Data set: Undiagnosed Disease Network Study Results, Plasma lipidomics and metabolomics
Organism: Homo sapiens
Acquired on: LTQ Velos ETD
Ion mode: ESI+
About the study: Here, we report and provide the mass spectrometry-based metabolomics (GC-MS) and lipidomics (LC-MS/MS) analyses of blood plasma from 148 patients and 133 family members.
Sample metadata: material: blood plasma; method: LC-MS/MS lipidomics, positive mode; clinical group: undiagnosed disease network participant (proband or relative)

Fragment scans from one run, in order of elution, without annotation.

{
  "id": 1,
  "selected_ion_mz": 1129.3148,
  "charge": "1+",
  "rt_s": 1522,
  "msms": [[149.045,70],[207.032,24],[221.084,100],[225.043,64],[239.095,26],[281.051,81],[282.052,24],[285.010,39],[299.062,58],[341.018,79],[342.018,23],[355.070,83],[356.071,35],[359.029,51]]
}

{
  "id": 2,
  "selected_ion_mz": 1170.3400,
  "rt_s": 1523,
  "msms": [[815.826,16],[826.516,22],[885.909,18],[894.908,36],[909.680,16],[923.690,72],[924.997,22],[927.846,45],[1085.853,29],[1110.773,67],[1111.680,13],[1112.908,58],[1152.406,100],[1153.188,17]]
}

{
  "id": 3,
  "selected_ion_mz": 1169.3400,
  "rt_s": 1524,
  "msms": [[304.259,37],[617.436,14],[715.620,17],[722.340,41],[727.435,11],[980.030,9],[1025.026,49],[1036.574,20],[1067.952,15],[1091.089,21],[1111.580,36],[1131.859,18],[1150.966,100],[1151.948,23]]
}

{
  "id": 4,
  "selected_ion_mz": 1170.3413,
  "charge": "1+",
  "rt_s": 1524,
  "msms": [[459.210,36],[767.873,29],[836.549,33],[887.558,100],[921.859,37],[935.817,31],[965.625,46],[984.497,25],[1132.350,43],[1135.732,53],[1137.216,42],[1153.482,60],[1154.135,31],[1155.302,26]]
}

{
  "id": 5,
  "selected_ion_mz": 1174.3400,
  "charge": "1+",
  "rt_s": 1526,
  "msms": [[599.640,66],[614.801,31],[826.938,37],[843.491,100],[878.722,35],[921.615,33],[940.863,59],[1039.021,80],[1086.125,49],[1096.933,40],[1107.953,60],[1114.018,31],[1130.939,54],[1131.790,50]]
}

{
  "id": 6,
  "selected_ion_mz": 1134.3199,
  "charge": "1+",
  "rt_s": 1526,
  "msms": [[149.045,95],[221.084,100],[222.085,48],[225.043,67],[227.039,46],[281.051,69],[282.052,45],[283.048,70],[301.059,43],[343.015,75],[355.069,44],[357.068,72],[358.068,44],[361.026,49]]
}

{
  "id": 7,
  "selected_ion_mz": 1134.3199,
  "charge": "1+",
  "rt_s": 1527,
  "msms": [[341.060,25],[342.028,23],[342.970,34],[354.974,55],[356.032,47],[357.033,91],[358.039,41],[359.018,36],[429.061,41],[430.089,43],[431.011,100],[432.035,66],[432.993,58],[506.037,27]]
}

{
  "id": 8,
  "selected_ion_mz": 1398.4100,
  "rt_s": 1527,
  "msms": [[757.251,1],[977.300,1],[1053.223,3],[1125.631,1],[1126.902,10],[1335.318,1],[1348.038,12],[1349.069,100]]
}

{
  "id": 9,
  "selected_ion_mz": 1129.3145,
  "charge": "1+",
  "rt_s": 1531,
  "msms": [[149.045,69],[221.084,100],[225.043,59],[266.999,26],[281.051,93],[285.010,30],[299.062,47],[341.018,80],[342.018,27],[355.070,70],[356.071,31],[359.029,53],[400.985,24],[415.036,27]]
}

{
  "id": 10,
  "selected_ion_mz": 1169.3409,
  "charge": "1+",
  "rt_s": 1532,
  "msms": [[577.092,44],[589.329,51],[624.495,60],[836.165,30],[891.518,35],[919.930,64],[961.707,45],[1037.914,25],[1076.838,33],[1110.755,36],[1112.774,33],[1136.007,100],[1152.847,26],[1154.085,83]]
}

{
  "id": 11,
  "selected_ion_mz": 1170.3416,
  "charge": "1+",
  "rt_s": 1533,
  "msms": [[599.640,9],[820.341,13],[852.909,11],[1037.858,14],[1040.981,9],[1082.026,25],[1107.848,19],[1110.752,21],[1112.193,12],[1114.917,19],[1123.779,23],[1151.870,68],[1152.778,100],[1164.746,8]]
}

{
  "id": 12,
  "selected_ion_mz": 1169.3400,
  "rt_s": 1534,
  "msms": [[652.495,14],[771.740,14],[882.837,16],[897.048,17],[994.722,18],[1037.348,22],[1039.790,12],[1081.369,24],[1088.746,13],[1109.280,36],[1133.841,18],[1138.991,16],[1150.844,94],[1151.873,100]]
}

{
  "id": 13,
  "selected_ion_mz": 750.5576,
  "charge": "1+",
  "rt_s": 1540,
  "msms": [[432.382,5],[451.395,12],[453.368,100],[477.373,26],[479.416,6],[491.417,29],[505.444,15],[519.448,11],[533.455,14],[547.487,11],[561.504,25],[575.516,26],[732.670,8],[733.596,13]]
}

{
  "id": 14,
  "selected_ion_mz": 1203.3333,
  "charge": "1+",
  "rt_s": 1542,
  "msms": [[149.045,83],[221.084,100],[225.043,74],[266.999,27],[281.051,98],[282.052,26],[285.009,39],[299.061,66],[341.018,82],[342.018,27],[355.070,76],[356.070,26],[359.029,57],[415.037,34]]
}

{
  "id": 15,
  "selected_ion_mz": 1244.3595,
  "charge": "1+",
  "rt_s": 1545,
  "msms": [[710.786,19],[863.676,21],[895.851,18],[898.152,34],[995.018,29],[1025.863,42],[1126.255,10],[1128.998,33],[1183.938,47],[1211.887,20],[1212.890,20],[1225.291,64],[1226.248,79],[1227.013,100]]
}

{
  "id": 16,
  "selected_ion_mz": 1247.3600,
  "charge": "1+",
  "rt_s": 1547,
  "msms": [[604.436,35],[704.210,17],[819.739,22],[878.706,42],[923.950,27],[1088.727,27],[1103.638,16],[1114.912,8],[1146.307,18],[1169.879,37],[1200.120,26],[1215.719,23],[1228.936,100],[1231.134,49]]
}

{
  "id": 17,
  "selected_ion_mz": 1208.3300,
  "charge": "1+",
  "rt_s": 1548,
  "msms": [[280.961,44],[282.041,42],[283.048,52],[354.980,46],[355.960,45],[357.031,44],[357.951,37],[429.023,52],[429.973,68],[430.972,100],[432.104,69],[433.045,38],[505.095,39],[506.011,47]]
}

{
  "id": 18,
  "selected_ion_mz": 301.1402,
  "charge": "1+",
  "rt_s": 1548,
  "msms": [[135.069,3],[159.066,3],[162.973,3],[183.034,5],[213.116,3],[227.128,4],[237.266,4],[240.223,20],[241.132,4],[242.029,5],[245.084,13],[283.122,13],[285.185,4],[301.143,100]]
}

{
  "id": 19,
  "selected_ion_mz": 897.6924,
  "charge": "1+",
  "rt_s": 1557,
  "msms": [[595.520,2],[597.477,6],[598.480,1],[617.431,38],[618.609,5],[619.462,82],[620.404,8],[621.446,5],[879.780,3],[880.704,1],[897.687,100]]
}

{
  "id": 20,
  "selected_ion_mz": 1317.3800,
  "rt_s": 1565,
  "msms": [[520.181,24],[659.373,19],[844.838,32],[929.902,21],[1082.954,47],[1125.156,43],[1181.199,37],[1185.106,23],[1226.968,23],[1232.731,18],[1238.965,29],[1299.131,100],[1299.985,99],[1309.774,18]]
}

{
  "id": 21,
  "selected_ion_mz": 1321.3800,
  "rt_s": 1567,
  "msms": [[529.235,34],[601.565,46],[775.341,30],[1069.602,29],[1093.160,34],[1106.016,22],[1126.884,45],[1142.534,36],[1260.222,100],[1268.488,79],[1270.279,30],[1284.708,18],[1303.313,36],[1304.226,34]]
}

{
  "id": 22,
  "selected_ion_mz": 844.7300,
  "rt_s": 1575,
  "msms": [[544.344,2],[545.431,6],[546.376,14],[547.389,18],[548.392,17],[549.388,17],[573.393,2],[597.411,4],[598.418,16],[599.402,23],[600.384,3],[601.409,3],[809.559,10],[827.552,100]]
}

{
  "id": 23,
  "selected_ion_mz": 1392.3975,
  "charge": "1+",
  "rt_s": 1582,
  "msms": [[830.523,85],[1008.887,17],[1095.169,22],[1110.624,42],[1261.987,6],[1331.303,28],[1338.834,8],[1346.978,16],[1374.857,92],[1376.036,100]]
}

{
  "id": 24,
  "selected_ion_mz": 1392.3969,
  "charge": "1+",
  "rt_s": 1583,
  "msms": [[682.640,26],[756.638,9],[817.709,58],[857.283,16],[950.510,32],[1207.980,30],[1230.058,17],[1262.906,41],[1329.536,22],[1332.269,43],[1358.294,43],[1374.156,100],[1375.027,38]]
}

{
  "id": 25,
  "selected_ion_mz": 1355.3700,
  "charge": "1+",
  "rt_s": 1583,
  "msms": [[326.972,27],[341.178,47],[355.035,75],[356.014,100],[357.078,64],[358.126,31],[429.071,84],[430.042,53],[431.073,71],[432.110,31],[433.068,32],[504.122,50],[505.095,27],[506.150,42]]
}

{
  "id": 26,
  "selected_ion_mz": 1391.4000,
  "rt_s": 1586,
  "msms": [[732.668,23],[825.113,27],[882.628,51],[1022.925,14],[1082.115,30],[1231.149,31],[1255.833,22],[1258.867,20],[1327.202,16],[1331.631,38],[1347.296,14],[1348.325,29],[1373.394,56],[1374.002,100]]
}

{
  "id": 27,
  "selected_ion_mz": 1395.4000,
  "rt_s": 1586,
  "msms": [[975.799,44],[978.146,48],[1136.080,52],[1143.799,100],[1150.181,43],[1151.283,55],[1207.338,46],[1277.438,99],[1308.704,60],[1332.061,65],[1341.963,97],[1361.124,75],[1377.193,74],[1378.087,66]]
}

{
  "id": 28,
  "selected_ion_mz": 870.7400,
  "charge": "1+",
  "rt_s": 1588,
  "msms": [[548.374,6],[549.385,6],[572.423,9],[573.428,15],[574.443,15],[575.427,24],[576.408,24],[577.391,24],[596.385,13],[597.383,17],[599.418,6],[835.608,10],[852.896,12],[853.616,100]]
}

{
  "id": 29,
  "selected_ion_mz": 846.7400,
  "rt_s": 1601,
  "msms": [[546.484,4],[547.478,14],[548.510,35],[549.477,34],[550.495,4],[551.517,3],[574.499,2],[575.582,3],[599.594,6],[600.538,26],[601.502,33],[811.660,9],[828.842,6],[829.718,100]]
}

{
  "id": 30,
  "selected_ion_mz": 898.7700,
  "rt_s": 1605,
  "msms": [[597.491,1],[598.521,3],[599.510,13],[600.541,34],[601.506,32],[602.523,3],[603.495,2],[863.680,5],[880.750,16],[881.701,100]]
}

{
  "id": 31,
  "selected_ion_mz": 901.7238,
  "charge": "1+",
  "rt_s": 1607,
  "msms": [[597.493,2],[599.492,8],[600.493,2],[601.521,3],[602.519,1],[619.493,18],[620.856,6],[621.506,100],[622.446,14],[623.454,19],[624.452,3],[883.716,3],[884.752,2],[901.714,98]]
}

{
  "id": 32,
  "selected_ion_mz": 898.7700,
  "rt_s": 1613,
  "msms": [[597.434,4],[598.430,13],[599.445,17],[600.471,16],[601.444,22],[602.451,14],[603.418,15],[604.424,1],[605.450,1],[863.597,7],[881.577,100]]
}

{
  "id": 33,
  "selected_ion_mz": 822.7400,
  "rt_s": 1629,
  "msms": [[521.424,11],[522.399,29],[523.412,62],[524.401,100],[525.388,97],[547.408,18],[548.387,66],[549.396,81],[551.415,9],[575.404,12],[576.421,51],[577.426,67],[605.457,12],[805.546,24]]
}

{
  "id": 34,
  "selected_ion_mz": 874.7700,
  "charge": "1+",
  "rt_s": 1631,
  "msms": [[573.431,4],[574.415,9],[575.455,22],[576.432,40],[577.413,36],[579.505,3],[599.426,7],[600.445,25],[601.426,29],[602.427,8],[603.431,10],[839.629,7],[856.701,13],[857.629,100]]
}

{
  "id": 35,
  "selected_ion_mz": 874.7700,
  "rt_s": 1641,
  "msms": [[573.381,2],[574.453,10],[575.444,16],[576.451,24],[577.435,30],[578.435,16],[579.423,18],[599.416,7],[600.447,24],[601.421,30],[602.434,3],[603.455,3],[839.612,10],[857.588,100]]
}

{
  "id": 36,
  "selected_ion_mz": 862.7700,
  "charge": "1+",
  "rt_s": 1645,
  "msms": [[561.535,16],[562.522,43],[563.523,68],[564.522,69],[565.509,67],[576.500,18],[577.594,20],[588.535,25],[589.521,29],[601.514,15],[602.531,58],[603.525,73],[827.696,17],[845.739,100]]
}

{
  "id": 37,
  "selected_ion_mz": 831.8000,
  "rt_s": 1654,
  "msms": [[523.419,11],[524.425,34],[525.409,34],[549.472,2],[569.694,1],[570.480,27],[571.489,89],[572.453,100],[575.413,1],[603.482,1],[813.800,1],[814.667,9]]
}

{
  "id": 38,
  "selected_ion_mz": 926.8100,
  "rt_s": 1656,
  "msms": [[287.223,6],[578.520,6],[603.558,27],[604.539,71],[605.510,60],[624.485,14],[625.483,16],[626.502,9],[627.506,17],[628.518,12],[629.504,13],[891.743,8],[908.822,16],[909.751,100]]
}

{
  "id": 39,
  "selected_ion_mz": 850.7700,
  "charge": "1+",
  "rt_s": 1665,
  "msms": [[549.526,9],[550.502,16],[551.517,42],[552.530,77],[553.509,69],[575.530,22],[576.536,84],[577.492,100],[578.522,9],[579.547,10],[604.510,6],[605.535,8],[815.670,3],[833.676,13]]
}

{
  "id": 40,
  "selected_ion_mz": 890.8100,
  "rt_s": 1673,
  "msms": [[589.528,27],[590.514,74],[591.493,92],[592.504,68],[593.487,72],[601.499,26],[602.477,85],[603.467,97],[604.503,15],[605.477,14],[617.523,15],[855.706,14],[872.847,14],[873.730,100]]
}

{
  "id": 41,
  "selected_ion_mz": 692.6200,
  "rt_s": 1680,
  "msms": [[175.141,2],[255.160,2],[369.304,42],[370.353,100],[371.437,68],[388.457,3],[547.453,3],[590.638,2],[605.289,2],[632.396,2],[635.215,2],[673.962,2],[674.665,5],[675.607,33]]
}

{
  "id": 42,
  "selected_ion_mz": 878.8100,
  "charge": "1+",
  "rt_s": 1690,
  "msms": [[549.468,1],[575.416,3],[576.465,10],[577.459,38],[578.478,97],[579.435,100],[580.429,13],[581.422,14],[603.517,17],[604.458,53],[605.420,67],[843.600,2],[860.993,3],[861.668,20]]
}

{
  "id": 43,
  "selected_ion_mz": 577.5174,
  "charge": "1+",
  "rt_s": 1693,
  "msms": [[123.006,6],[135.025,11],[137.049,6],[149.035,7],[151.103,5],[163.092,4],[165.151,6],[239.190,40],[247.237,18],[265.236,92],[313.256,30],[321.285,15],[503.500,9],[577.509,100]]
}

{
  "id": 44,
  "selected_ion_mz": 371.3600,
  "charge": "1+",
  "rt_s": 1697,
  "msms": [[161.097,34],[162.069,36],[190.113,30],[204.152,30],[216.161,48],[230.167,32],[243.194,35],[244.193,100],[245.163,39],[258.208,51],[259.204,38],[260.234,55],[274.241,48],[288.238,50]]
}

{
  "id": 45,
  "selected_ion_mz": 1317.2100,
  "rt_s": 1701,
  "msms": [[347.192,7],[570.469,10],[724.289,7],[955.136,16],[1160.214,6],[1185.615,41],[1193.441,9],[1201.058,10],[1227.811,8],[1257.012,22],[1269.975,9],[1298.328,11],[1298.993,100],[1300.006,34]]
}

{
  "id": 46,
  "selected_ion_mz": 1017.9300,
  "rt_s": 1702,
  "msms": [[243.221,3],[257.319,2],[259.233,2],[287.213,3],[369.316,100],[493.425,10],[565.456,9],[635.494,2],[647.545,25],[649.537,58],[661.580,2],[687.579,2],[729.581,4],[737.713,3]]
}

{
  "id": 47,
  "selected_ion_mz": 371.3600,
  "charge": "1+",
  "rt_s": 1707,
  "msms": [[135.005,42],[136.003,47],[161.052,43],[162.072,48],[216.099,45],[234.179,53],[244.165,100],[245.141,66],[259.156,61],[260.136,50],[261.158,45],[274.180,47],[288.178,47],[289.183,49]]
}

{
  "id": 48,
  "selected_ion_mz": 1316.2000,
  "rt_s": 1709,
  "msms": [[655.448,10],[715.327,10],[1095.057,7],[1112.040,13],[1136.120,8],[1171.865,8],[1183.825,27],[1255.915,12],[1262.855,11],[1265.918,12],[1267.924,8],[1285.931,12],[1297.951,97],[1298.912,100]]
}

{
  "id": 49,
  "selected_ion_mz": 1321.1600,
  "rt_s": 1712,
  "msms": [[1062.749,19],[1090.100,18],[1214.016,18],[1219.961,17],[1233.189,35],[1258.421,16],[1259.183,30],[1260.281,17],[1261.105,30],[1262.015,17],[1284.911,24],[1294.707,16],[1302.818,100],[1303.688,62]]
}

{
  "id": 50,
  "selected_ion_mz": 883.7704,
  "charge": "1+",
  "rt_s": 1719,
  "msms": [[573.478,1],[577.517,7],[578.664,1],[579.557,7],[580.504,1],[599.512,57],[600.526,6],[601.509,50],[602.514,4],[605.559,7],[606.574,1],[627.525,59],[628.505,5],[883.761,100]]
}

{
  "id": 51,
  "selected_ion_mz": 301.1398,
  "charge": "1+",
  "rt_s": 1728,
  "msms": [[135.060,18],[147.068,53],[161.065,22],[189.177,35],[195.162,24],[203.195,51],[231.016,53],[240.278,100],[242.004,20],[245.156,43],[254.170,21],[255.279,55],[283.151,82],[284.174,34]]
}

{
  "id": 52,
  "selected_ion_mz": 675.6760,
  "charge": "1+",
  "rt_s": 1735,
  "msms": [[305.134,81],[306.132,100],[307.147,34],[369.292,3],[370.262,4],[371.331,4],[545.131,1],[615.420,2],[617.422,1],[657.548,6],[658.513,1]]
}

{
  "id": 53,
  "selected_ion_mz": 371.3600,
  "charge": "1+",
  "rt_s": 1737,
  "msms": [[135.035,40],[162.084,45],[190.124,41],[216.164,54],[230.164,41],[234.200,41],[244.181,100],[245.166,49],[258.221,63],[259.197,47],[260.195,69],[261.225,40],[274.220,55],[288.240,56]]
}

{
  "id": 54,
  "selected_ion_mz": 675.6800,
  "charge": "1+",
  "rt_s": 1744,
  "msms": [[305.215,77],[306.240,100],[307.239,38],[308.019,2],[369.423,3],[370.355,6],[371.365,4],[657.583,6],[658.406,1]]
}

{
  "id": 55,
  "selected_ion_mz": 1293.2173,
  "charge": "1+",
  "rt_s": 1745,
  "msms": [[790.383,21],[871.555,19],[1039.825,39],[1041.704,100],[1042.466,20],[1059.856,26],[1081.919,32],[1205.250,26],[1233.269,70],[1235.255,37],[1238.005,19],[1261.343,20],[1275.264,85],[1276.123,37]]
}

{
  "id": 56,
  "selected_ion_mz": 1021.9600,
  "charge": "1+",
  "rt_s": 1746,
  "msms": [[369.234,89],[370.242,100],[371.204,41],[650.517,19],[651.531,41],[652.514,32],[653.526,48],[690.610,19],[699.611,16],[733.667,25],[738.666,27],[739.698,35],[745.566,17],[1003.827,22]]
}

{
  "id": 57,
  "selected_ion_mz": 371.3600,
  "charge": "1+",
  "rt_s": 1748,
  "msms": [[135.012,47],[161.101,48],[162.133,67],[190.186,45],[204.118,43],[234.271,54],[244.191,100],[245.207,77],[258.292,52],[259.204,59],[260.203,64],[261.259,44],[288.269,50],[289.302,58]]
}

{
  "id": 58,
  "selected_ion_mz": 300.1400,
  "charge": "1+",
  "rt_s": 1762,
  "msms": [[127.001,10],[179.011,38],[182.092,16],[184.182,18],[186.097,10],[196.131,20],[202.077,11],[212.196,23],[240.147,100],[242.300,9],[245.003,19],[265.146,45],[282.159,39],[283.170,42]]
}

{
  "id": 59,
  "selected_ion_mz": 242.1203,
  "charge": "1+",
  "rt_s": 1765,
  "msms": [[98.087,14],[169.163,22],[171.190,6],[181.106,11],[182.117,97],[183.117,13],[184.214,6],[185.062,6],[196.201,11],[200.045,27],[206.256,8],[207.229,7],[224.156,100],[225.098,29]]
}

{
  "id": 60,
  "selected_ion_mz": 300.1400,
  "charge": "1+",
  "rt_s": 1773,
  "msms": [[98.080,11],[114.097,15],[126.137,45],[138.098,33],[158.044,11],[167.944,42],[180.849,9],[185.140,10],[193.944,16],[212.270,10],[240.172,26],[245.123,38],[282.254,100],[283.320,74]]
}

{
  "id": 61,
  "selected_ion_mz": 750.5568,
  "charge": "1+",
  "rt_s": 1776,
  "msms": [[598.019,16],[614.135,16],[620.178,17],[634.032,16],[665.165,27],[675.384,16],[690.577,48],[691.581,24],[692.426,58],[714.799,20],[716.487,20],[731.549,19],[732.658,100],[733.533,32]]
}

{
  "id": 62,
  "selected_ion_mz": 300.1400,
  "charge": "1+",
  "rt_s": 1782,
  "msms": [[99.118,3],[154.055,5],[181.165,6],[187.961,21],[202.021,16],[218.996,5],[239.935,56],[242.051,16],[257.221,9],[263.984,4],[276.726,7],[282.332,70],[283.270,100]]
}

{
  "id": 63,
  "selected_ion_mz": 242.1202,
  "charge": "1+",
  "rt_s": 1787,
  "msms": [[98.108,10],[140.101,8],[169.115,26],[180.944,11],[181.988,100],[183.081,17],[184.109,9],[197.115,8],[199.117,12],[199.924,15],[206.076,8],[223.246,21],[224.091,60],[225.055,38]]
}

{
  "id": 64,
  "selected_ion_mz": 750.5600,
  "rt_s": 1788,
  "msms": [[321.171,27],[626.566,29],[663.368,57],[664.775,40],[665.426,28],[676.361,23],[690.535,46],[691.436,22],[692.419,69],[693.246,27],[715.498,22],[731.766,24],[732.493,100],[733.426,64]]
}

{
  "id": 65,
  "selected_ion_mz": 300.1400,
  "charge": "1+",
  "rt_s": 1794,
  "msms": [[102.050,3],[116.153,6],[170.054,7],[172.118,4],[185.218,9],[194.203,7],[212.210,32],[238.070,7],[239.859,7],[242.072,9],[258.098,6],[266.307,5],[282.050,34],[283.081,100]]
}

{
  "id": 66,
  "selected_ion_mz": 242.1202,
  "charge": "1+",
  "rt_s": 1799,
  "msms": [[97.939,9],[128.156,13],[130.080,13],[168.191,10],[169.113,19],[170.137,9],[182.110,86],[183.058,19],[184.162,11],[197.023,10],[200.144,31],[208.084,14],[224.156,100],[225.103,33]]
}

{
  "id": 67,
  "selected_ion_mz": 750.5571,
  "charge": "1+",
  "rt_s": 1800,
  "msms": [[523.587,33],[614.373,24],[615.121,23],[626.695,43],[632.396,23],[663.595,25],[676.395,28],[690.543,90],[691.625,41],[692.403,55],[715.751,28],[732.139,67],[733.006,100],[733.817,39]]
}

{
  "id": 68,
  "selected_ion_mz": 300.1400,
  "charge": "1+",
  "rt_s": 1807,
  "msms": [[123.101,21],[155.069,5],[166.011,8],[170.993,22],[183.163,27],[219.121,14],[236.118,10],[240.228,10],[244.914,19],[258.098,18],[265.231,11],[265.892,14],[282.231,59],[283.219,100]]
}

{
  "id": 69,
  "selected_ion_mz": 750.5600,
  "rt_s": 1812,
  "msms": [[532.235,20],[614.051,45],[618.510,34],[634.423,21],[663.500,38],[665.431,57],[690.484,40],[691.737,35],[692.510,59],[704.666,22],[715.586,22],[731.594,34],[732.477,100],[733.614,52]]
}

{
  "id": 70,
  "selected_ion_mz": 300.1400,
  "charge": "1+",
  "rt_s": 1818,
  "msms": [[82.967,12],[124.113,17],[167.179,16],[168.013,13],[182.040,13],[198.155,13],[239.250,9],[240.152,11],[240.842,36],[242.153,32],[250.846,9],[257.995,7],[282.131,94],[283.068,100]]
}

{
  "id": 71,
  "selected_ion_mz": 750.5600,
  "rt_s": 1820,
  "msms": [[238.213,21],[614.126,24],[626.524,27],[658.094,20],[663.430,55],[665.122,81],[689.884,45],[690.868,58],[692.192,55],[693.144,20],[715.033,31],[732.399,100],[733.502,67],[741.689,21]]
}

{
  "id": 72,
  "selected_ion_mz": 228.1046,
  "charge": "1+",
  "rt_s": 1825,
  "msms": [[121.022,18],[152.987,15],[166.003,18],[167.970,33],[169.117,61],[170.025,57],[175.192,12],[186.010,50],[186.966,32],[192.230,42],[193.229,53],[200.243,11],[210.158,100],[211.087,77]]
}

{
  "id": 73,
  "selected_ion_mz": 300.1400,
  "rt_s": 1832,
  "msms": [[97.999,39],[114.114,12],[135.056,15],[168.124,25],[169.045,23],[186.069,19],[204.214,15],[210.062,15],[226.157,24],[227.262,16],[240.103,22],[245.160,23],[282.265,50],[283.276,100]]
}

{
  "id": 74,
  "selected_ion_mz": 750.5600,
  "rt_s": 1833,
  "msms": [[303.155,100],[614.277,39],[620.038,12],[626.585,23],[646.388,12],[663.487,13],[665.200,32],[690.522,33],[692.263,49],[706.469,14],[714.411,17],[731.836,13],[732.587,58],[733.452,49]]
}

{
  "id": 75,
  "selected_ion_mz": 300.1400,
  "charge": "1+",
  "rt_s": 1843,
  "msms": [[118.065,18],[137.067,16],[160.853,28],[169.044,12],[198.104,14],[199.825,16],[239.080,22],[239.958,42],[242.039,12],[245.106,41],[254.283,19],[264.108,51],[282.089,42],[283.205,100]]
}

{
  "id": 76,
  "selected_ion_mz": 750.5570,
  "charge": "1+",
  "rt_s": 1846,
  "msms": [[614.114,31],[620.377,20],[626.573,17],[633.167,18],[657.179,17],[663.444,21],[664.980,41],[666.004,24],[690.581,74],[692.029,80],[714.343,19],[720.835,27],[732.405,100],[733.362,39]]
}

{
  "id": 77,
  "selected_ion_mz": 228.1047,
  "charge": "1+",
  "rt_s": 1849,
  "msms": [[109.982,8],[151.997,6],[154.169,6],[167.910,50],[169.054,8],[170.065,41],[182.170,17],[186.107,23],[187.009,19],[192.169,46],[193.186,10],[200.086,11],[210.080,100],[211.142,44]]
}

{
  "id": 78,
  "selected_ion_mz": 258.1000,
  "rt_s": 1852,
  "msms": [[123.031,7],[154.174,6],[166.947,7],[192.073,6],[197.115,8],[198.087,13],[200.130,6],[212.156,10],[213.047,16],[216.086,7],[217.884,7],[223.018,8],[240.008,76],[241.134,100]]
}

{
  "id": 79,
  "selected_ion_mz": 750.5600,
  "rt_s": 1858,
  "msms": [[312.196,14],[490.384,14],[604.595,22],[626.406,14],[663.387,19],[665.312,42],[690.226,61],[691.237,22],[692.328,70],[715.569,19],[716.576,16],[720.455,23],[732.511,100],[733.488,55]]
}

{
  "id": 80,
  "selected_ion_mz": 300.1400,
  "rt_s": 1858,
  "msms": [[106.105,13],[160.121,21],[172.225,16],[179.150,29],[184.114,14],[186.051,20],[188.212,12],[200.238,35],[205.238,42],[212.133,28],[226.160,16],[240.011,25],[282.157,65],[283.107,100]]
}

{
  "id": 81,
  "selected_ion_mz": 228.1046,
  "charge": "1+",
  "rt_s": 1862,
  "msms": [[136.130,12],[142.004,12],[151.960,22],[153.006,10],[168.071,41],[169.068,21],[170.087,62],[171.995,10],[182.223,9],[186.068,38],[192.079,45],[192.997,9],[210.068,100],[211.003,87]]
}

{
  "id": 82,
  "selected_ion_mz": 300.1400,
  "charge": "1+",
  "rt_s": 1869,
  "msms": [[83.009,11],[194.162,12],[209.087,9],[236.269,22],[238.255,11],[241.032,10],[242.160,21],[245.100,14],[257.068,42],[264.011,18],[266.160,11],[271.019,29],[282.352,100],[283.262,48]]
}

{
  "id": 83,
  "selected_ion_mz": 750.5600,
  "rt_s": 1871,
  "msms": [[607.298,14],[614.221,25],[626.385,22],[662.815,12],[665.378,30],[687.091,12],[690.386,26],[691.255,16],[692.381,31],[714.546,13],[715.518,17],[716.506,11],[732.559,56],[750.570,100]]
}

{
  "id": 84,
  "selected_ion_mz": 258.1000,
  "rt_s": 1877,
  "msms": [[102.101,5],[128.073,11],[154.930,6],[170.069,6],[179.881,5],[181.131,8],[185.120,6],[197.957,12],[199.055,10],[217.868,7],[223.116,9],[230.144,7],[240.036,64],[241.072,100]]
}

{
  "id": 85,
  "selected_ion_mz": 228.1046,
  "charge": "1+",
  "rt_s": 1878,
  "msms": [[109.053,7],[128.122,8],[140.169,5],[154.194,4],[164.979,6],[167.995,30],[169.133,7],[170.188,32],[182.140,27],[186.204,12],[187.002,6],[192.238,39],[193.225,12],[210.104,100]]
}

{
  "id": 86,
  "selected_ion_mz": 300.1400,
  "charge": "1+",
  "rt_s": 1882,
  "msms": [[111.002,9],[139.041,11],[155.172,5],[179.120,22],[186.022,5],[201.133,7],[223.209,17],[242.029,14],[245.065,84],[254.091,8],[255.065,51],[268.311,8],[282.185,100],[283.172,73]]
}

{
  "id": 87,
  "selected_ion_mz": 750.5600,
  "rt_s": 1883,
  "msms": [[614.212,39],[629.237,28],[662.222,23],[663.419,42],[665.126,50],[689.527,25],[690.459,51],[691.264,57],[692.339,56],[714.413,25],[715.559,40],[731.849,49],[732.633,100],[733.642,46]]
}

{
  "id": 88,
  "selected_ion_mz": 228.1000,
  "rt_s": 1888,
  "msms": [[127.924,5],[142.066,9],[156.132,20],[168.048,68],[169.127,22],[170.083,42],[175.111,6],[182.124,28],[186.048,28],[187.033,24],[192.210,53],[199.961,8],[210.051,100],[211.084,72]]
}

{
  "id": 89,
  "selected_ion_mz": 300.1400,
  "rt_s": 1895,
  "msms": [[83.962,50],[114.098,29],[126.157,24],[194.156,38],[226.074,100],[240.261,36],[241.205,18],[244.964,46],[254.181,39],[258.056,41],[265.276,27],[266.262,18],[282.311,76],[283.218,84]]
}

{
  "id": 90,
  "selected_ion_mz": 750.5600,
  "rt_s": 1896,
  "msms": [[562.679,21],[614.299,33],[615.209,20],[626.556,31],[663.428,52],[665.265,100],[690.300,75],[691.377,37],[692.262,55],[697.684,26],[715.615,34],[731.743,35],[732.576,98],[733.594,36]]
}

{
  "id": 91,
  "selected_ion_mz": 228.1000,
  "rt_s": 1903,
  "msms": [[109.103,14],[136.154,8],[140.096,8],[168.151,58],[170.106,51],[182.186,34],[185.219,9],[186.122,41],[187.109,13],[192.118,24],[193.133,32],[205.037,9],[210.092,100],[211.090,88]]
}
